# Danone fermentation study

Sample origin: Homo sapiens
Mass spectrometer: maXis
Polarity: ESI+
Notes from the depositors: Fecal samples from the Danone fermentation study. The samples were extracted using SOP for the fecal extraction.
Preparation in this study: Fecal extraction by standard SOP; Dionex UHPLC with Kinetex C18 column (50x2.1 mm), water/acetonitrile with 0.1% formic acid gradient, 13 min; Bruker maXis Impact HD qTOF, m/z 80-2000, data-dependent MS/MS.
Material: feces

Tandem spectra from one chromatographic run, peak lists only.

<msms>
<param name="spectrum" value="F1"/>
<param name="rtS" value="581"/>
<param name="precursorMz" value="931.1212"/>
<mz>931.1204 929.1439 928.6435 928.1447 927.7051 927.6357 927.1473 926.6795 909.1299 908.6202 908.1175 907.6130 879.1228 621.4187 475.2884 313.2009 261.1706 233.1733 200.1203 145.0865 87.0423 81.0293</mz>
<I>100 19 35 33 2 2 2 2 2 5 7 7 1 2 1 2 2 2 2 2 10 2</I>
</msms>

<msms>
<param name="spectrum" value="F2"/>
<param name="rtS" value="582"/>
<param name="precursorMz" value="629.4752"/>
<mz>629.4749 627.4924 627.1077 626.4916 626.4116 574.4003 447.2873 389.2486 380.2556 319.1758 318.1743 317.1719 291.2095 267.1811 233.1714 229.1470 228.8210 200.1222 186.1216 146.1157 117.0920 87.0447</mz>
<I>93 8 6 13 5 6 6 5 6 6 12 100 5 5 6 5 8 5 5 6 14 12</I>
</msms>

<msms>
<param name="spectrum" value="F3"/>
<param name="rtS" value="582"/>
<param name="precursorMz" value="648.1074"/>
<mz>648.1094 646.4591 646.4299 645.4904 641.1246 608.3861 447.2870 438.7953 361.2379 338.1073 337.1048 305.8684 273.1909 256.9534 244.1674 215.1432 186.1247 175.1351 117.0913 99.0816 87.0446 81.0301</mz>
<I>94 6 6 4 4 5 4 3 3 18 100 4 5 4 4 5 11 4 10 4 5 3</I>
</msms>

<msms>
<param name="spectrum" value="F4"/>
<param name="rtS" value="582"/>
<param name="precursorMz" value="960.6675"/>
<mz>960.6672 958.6961 958.3217 958.1950 957.6558 957.3342 957.1785 956.6987 956.6126 931.6328 793.5173 793.4674 792.5743 552.2260 516.1343 338.1193 337.1081 233.1698 175.1258 117.0928 115.0744 87.0427</mz>
<I>100 15 3 27 6 2 5 5 4 3 3 2 2 2 3 2 5 2 3 3 3 6</I>
</msms>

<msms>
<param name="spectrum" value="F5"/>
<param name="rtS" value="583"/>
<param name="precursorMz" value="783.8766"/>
<mz>783.8730 782.2139 781.8824 781.5524 781.2086 780.5134 679.4681 583.4000 563.3740 525.3441 497.3313 447.2956 438.2889 409.2651 365.2213 325.2176 203.1296 175.1344 157.1204 117.0905 101.0987 99.0779</mz>
<I>100 30 27 25 18 7 11 6 6 8 8 8 7 8 6 6 8 13 6 12 7 9</I>
</msms>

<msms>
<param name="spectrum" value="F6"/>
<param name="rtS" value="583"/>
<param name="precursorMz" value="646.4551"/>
<mz>644.6787 643.4750 641.1141 621.4207 608.4247 505.3350 409.2770 337.1039 325.2153 254.9582 247.8316 233.1743 215.1447 186.1230 175.1344 117.0860 99.0814 81.0325</mz>
<I>8 18 7 9 14 8 10 100 7 8 18 11 11 22 14 22 11 17</I>
</msms>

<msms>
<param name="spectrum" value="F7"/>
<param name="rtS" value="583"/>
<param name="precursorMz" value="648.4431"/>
<mz>648.4447 646.7974 646.4391 645.4870 608.4171 505.3601 339.1093 338.1078 337.1051 325.2155 305.8744 302.2208 273.1843 267.1800 254.9572 247.8325 233.1734 187.1212 186.1223 157.1038 117.0893 81.0307</mz>
<I>78 3 6 4 3 2 2 13 100 2 2 2 2 2 5 5 4 2 7 2 7 4</I>
</msms>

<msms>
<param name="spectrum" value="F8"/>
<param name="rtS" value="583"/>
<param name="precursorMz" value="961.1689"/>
<mz>961.1710 959.6628 959.1911 959.0316 958.6907 958.1891 957.9842 957.7285 957.6686 957.2148 956.9845 911.6182 874.0793 563.3839 505.3302 447.2988 365.1324 203.1288 175.1315 157.1226 157.1043 117.0915</mz>
<I>100 13 11 2 14 12 3 3 7 2 2 2 2 2 2 2 3 1 5 2 2 7</I>
</msms>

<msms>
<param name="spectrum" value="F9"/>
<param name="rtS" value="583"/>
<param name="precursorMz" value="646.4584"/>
<mz>644.5288 644.4677 643.5652 643.4674 608.4193 467.3094 429.2788 387.2465 337.1058 313.1960 291.2227 286.8553 267.1708 244.1692 236.9480 233.1756 225.1133 215.1423 186.1272 175.1345 117.0891 81.0310</mz>
<I>7 8 7 7 19 8 8 8 100 6 9 10 10 9 12 12 7 8 8 20 31 15</I>
</msms>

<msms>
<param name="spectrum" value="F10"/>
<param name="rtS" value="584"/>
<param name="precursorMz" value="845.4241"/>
<mz>845.4173 843.6722 843.5601 843.2559 842.9277 842.5905 842.3494 842.2526 841.9185 841.5763 841.2490 840.8979 805.5372 681.5541 681.5001 679.5253 678.5179 677.5113 337.1021 224.1624 87.0423 81.0337</mz>
<I>5 7 48 13 13 49 5 87 100 53 5 6 6 5 5 22 48 83 5 5 5 6</I>
</msms>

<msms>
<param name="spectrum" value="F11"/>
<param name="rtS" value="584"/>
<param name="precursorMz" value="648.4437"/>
<mz>648.4443 646.7866 646.5043 646.4579 645.4981 640.7685 608.4181 447.2945 409.2647 389.2598 338.1084 337.1039 337.0453 273.1808 267.1762 247.8261 244.1656 233.1744 186.1236 175.1344 117.0898 99.0814</mz>
<I>99 7 4 4 5 4 4 3 3 3 15 100 3 3 3 3 7 6 7 6 10 3</I>
</msms>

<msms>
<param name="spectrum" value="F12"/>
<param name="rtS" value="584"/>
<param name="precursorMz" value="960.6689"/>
<mz>960.6685 959.0660 959.0074 958.6953 958.1860 958.0005 957.6802 957.1847 957.0876 956.7365 956.6960 796.5431 737.4991 723.5002 679.4514 621.4169 561.3247 505.3359 359.1588 175.1312 117.0919 81.0290</mz>
<I>100 3 2 22 22 4 5 3 3 2 3 2 3 2 3 4 2 2 2 3 5 2</I>
</msms>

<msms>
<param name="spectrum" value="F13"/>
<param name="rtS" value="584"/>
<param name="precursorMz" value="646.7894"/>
<mz>644.5258 643.4929 563.3854 447.2888 389.2614 338.1213 337.1042 337.0664 306.2110 305.8739 287.1966 286.8603 254.9545 247.8298 233.1749 215.1477 186.1223 175.1317 117.0914 101.0695 99.0800 81.0314</mz>
<I>5 10 6 11 5 6 100 9 7 9 6 9 9 5 12 11 5 10 9 9 9 11</I>
</msms>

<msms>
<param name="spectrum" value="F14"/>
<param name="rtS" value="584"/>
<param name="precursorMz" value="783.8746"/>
<mz>783.8723 782.2165 781.8776 781.5397 781.2003 776.5323 737.5027 612.4072 525.8469 496.3232 447.2993 438.7973 438.2824 409.2661 345.2375 325.2217 244.1691 175.1293 117.0910 101.0964 99.0784 87.0431</mz>
<I>100 18 17 16 10 3 6 4 4 4 3 3 4 5 4 10 6 5 4 5 10 11</I>
</msms>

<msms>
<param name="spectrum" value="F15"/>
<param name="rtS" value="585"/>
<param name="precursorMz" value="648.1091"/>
<mz>648.1065 646.4393 641.1208 525.3333 389.2594 339.1165 338.1082 337.1039 337.0344 306.2140 305.8750 302.2114 267.1768 254.9589 247.8296 244.1655 215.1449 186.1252 175.1337 117.0897 101.0941 81.0307</mz>
<I>100 7 3 3 3 3 8 85 3 3 5 4 5 4 6 3 5 8 4 11 3 5</I>
</msms>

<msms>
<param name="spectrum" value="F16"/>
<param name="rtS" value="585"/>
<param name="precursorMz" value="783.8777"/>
<mz>783.8704 782.3005 782.2230 781.8869 781.6177 781.5502 781.2094 780.5178 737.4949 583.8926 563.3715 496.8315 496.3271 447.2945 445.2268 438.2891 389.2466 371.2414 203.1300 175.1293 157.1235 87.0440</mz>
<I>100 3 20 13 4 6 4 3 4 3 5 5 3 3 4 5 4 3 3 5 3 6</I>
</msms>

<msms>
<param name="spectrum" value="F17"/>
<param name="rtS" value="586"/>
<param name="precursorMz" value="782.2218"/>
<mz>782.2177 780.5624 780.5226 780.2289 779.8925 779.5941 779.5313 779.4957 776.5510 737.5010 525.3555 467.3069 447.2858 409.2718 258.1664 215.1448 186.1226 175.1333 117.0912 99.0793 87.0428 81.0311</mz>
<I>100 34 17 15 18 18 16 20 16 15 20 20 14 15 15 21 21 22 26 15 34 18</I>
</msms>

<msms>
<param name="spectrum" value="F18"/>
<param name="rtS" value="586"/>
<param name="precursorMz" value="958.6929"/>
<mz>958.6916 957.1732 956.8018 956.1968 955.7138 873.6133 854.5746 796.5618 795.5460 738.4911 737.5136 679.4557 622.4249 621.4123 563.3824 505.3274 365.1263 233.1770 186.1192 175.1333 157.1073 117.0892</mz>
<I>100 10 9 14 8 8 8 11 12 8 10 9 13 10 14 8 8 9 12 13 7 21</I>
</msms>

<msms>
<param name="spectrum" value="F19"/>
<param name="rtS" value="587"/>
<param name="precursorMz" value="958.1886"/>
<mz>958.1866 956.2136 955.6981 954.7383 954.6641 911.6290 854.5935 853.5892 737.5038 679.4633 621.4213 563.3776 505.3372 445.2796 389.2550 233.1736 175.1333 157.1260 117.0903 101.0948 99.0794 87.0428</mz>
<I>100 15 16 7 7 6 5 5 6 11 7 10 9 6 13 8 11 7 7 6 6 14</I>
</msms>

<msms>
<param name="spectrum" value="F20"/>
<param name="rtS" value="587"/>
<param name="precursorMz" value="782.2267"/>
<mz>782.2261 780.5705 780.5048 779.5491 779.5096 737.4952 679.4548 621.4209 467.8205 467.3071 445.2363 409.7742 409.2787 389.2500 273.1859 233.1763 175.1335 117.0924 101.0963 87.0433</mz>
<I>100 24 15 16 20 19 20 14 15 27 15 18 22 18 28 18 34 26 15 36</I>
</msms>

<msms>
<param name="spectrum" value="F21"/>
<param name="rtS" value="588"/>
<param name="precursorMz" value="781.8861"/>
<mz>781.8812 780.2380 779.5510 778.5475 776.5638 737.5077 679.4675 621.4156 555.8906 554.3641 525.3541 496.3335 467.3121 438.2834 273.1870 233.1716 215.1426 175.1341 117.0912 101.0918 99.0800 87.0436</mz>
<I>100 20 27 19 16 19 21 22 17 20 31 16 27 17 25 18 20 25 36 17 32 28</I>
</msms>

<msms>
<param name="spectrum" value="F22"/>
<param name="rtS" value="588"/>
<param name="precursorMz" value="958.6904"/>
<mz>958.6980 957.1593 956.9948 955.7255 955.6544 911.6296 853.5964 796.5551 795.5360 737.5065 679.4589 621.4258 563.3804 447.2799 389.2473 273.1918 233.1754 175.1321 117.0913 115.0767 99.0784 87.0429</mz>
<I>100 11 12 17 9 13 25 12 9 17 12 18 14 11 20 10 13 10 19 9 20 19</I>
</msms>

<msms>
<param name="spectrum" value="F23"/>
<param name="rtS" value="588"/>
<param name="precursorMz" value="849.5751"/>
<mz>849.5704 847.5986 847.1014 846.9086 846.5864 846.0933 845.6769 845.6147 845.5698 845.0797 826.5687 805.5233 679.5190 678.5185 677.5133 505.3545 365.1342 264.8398 190.9008 157.1230 117.0894 87.0422</mz>
<I>100 34 22 4 9 7 4 5 12 5 10 7 5 11 7 4 5 4 5 11 4 4</I>
</msms>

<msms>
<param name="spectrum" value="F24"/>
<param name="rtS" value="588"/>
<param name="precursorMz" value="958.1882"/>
<mz>958.1833 956.2035 955.7022 955.6211 955.1962 937.1345 936.6390 854.5969 853.5820 795.5500 737.5056 679.4731 622.4260 621.4075 563.3812 505.3395 447.2909 233.1767 175.1334 159.1364 117.0885 87.0437</mz>
<I>100 9 16 6 8 9 8 8 6 12 15 9 7 6 11 6 6 9 11 6 10 17</I>
</msms>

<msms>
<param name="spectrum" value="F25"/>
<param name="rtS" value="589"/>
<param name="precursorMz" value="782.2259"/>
<mz>782.2198 780.5670 780.2217 737.5087 679.4644 554.3815 525.3477 505.3340 496.8309 447.2988 438.2889 409.2602 344.8994 325.2167 233.1766 186.1205 175.1362 157.1237 117.0899 99.0797 87.0426 81.0306</mz>
<I>100 18 16 19 16 19 19 19 18 26 27 21 16 22 22 16 26 32 29 31 18 27</I>
</msms>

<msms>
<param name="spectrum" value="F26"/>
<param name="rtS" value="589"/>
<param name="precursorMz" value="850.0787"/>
<mz>850.0815 848.5331 848.0920 847.5978 847.1001 846.9172 846.5910 846.1024 827.0813 826.5728 805.5545 798.5511 789.8777 679.5120 678.5125 661.4456 429.2752 235.1592 215.1595 157.1235 142.9358 87.0438</mz>
<I>100 6 15 35 29 5 14 5 12 12 6 5 6 9 11 7 6 5 6 6 7 12</I>
</msms>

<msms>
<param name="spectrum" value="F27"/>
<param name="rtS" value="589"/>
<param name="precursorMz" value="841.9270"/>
<mz>841.9172 840.2709 839.9346 839.6050 838.6317 834.5922 795.5414 787.0577 784.5354 784.2069 783.8672 783.5334 679.5137 677.5201 641.9460 525.3533 380.2400 206.1440 175.1340 115.0763 99.0816 87.0433</mz>
<I>100 22 16 6 6 6 4 4 6 17 11 8 5 8 3 6 4 4 6 4 4 7</I>
</msms>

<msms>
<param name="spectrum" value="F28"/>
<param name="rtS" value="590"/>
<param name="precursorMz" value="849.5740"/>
<mz>849.5784 847.9554 847.6053 847.1016 846.9055 846.6050 846.0878 845.5805 827.5721 827.0640 826.5704 806.5768 680.5322 679.5245 678.5153 677.5165 545.3423 293.2020 264.1803 235.1614 142.9421 99.0825</mz>
<I>100 6 46 33 7 9 11 9 7 13 10 6 6 19 5 8 6 6 6 7 5 6</I>
</msms>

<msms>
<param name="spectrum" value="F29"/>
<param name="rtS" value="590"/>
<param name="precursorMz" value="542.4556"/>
<mz>542.4598 540.7921 540.5372 539.4749 523.4365 508.4363 407.2775 386.3677 340.3630 337.0973 325.1950 313.2368 305.8644 287.1459 190.9117 187.1366 185.8858 141.0880 135.1180 132.9858 128.0761 119.0875</mz>
<I>100 5 9 6 6 9 5 8 5 11 6 5 6 5 7 5 5 6 7 7 8 6</I>
</msms>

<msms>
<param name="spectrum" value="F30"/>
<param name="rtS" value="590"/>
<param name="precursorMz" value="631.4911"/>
<mz>631.4893 629.7570 629.5551 629.5004 629.4402 629.1061 628.7592 628.5417 628.0837 621.4083 496.8355 347.1996 345.2036 320.1925 319.1876 267.8495 235.1317 215.1510 186.1227 166.1263 157.1247 117.0896</mz>
<I>79 18 31 11 18 22 30 7 9 9 11 7 12 27 100 6 7 8 11 7 7 17</I>
</msms>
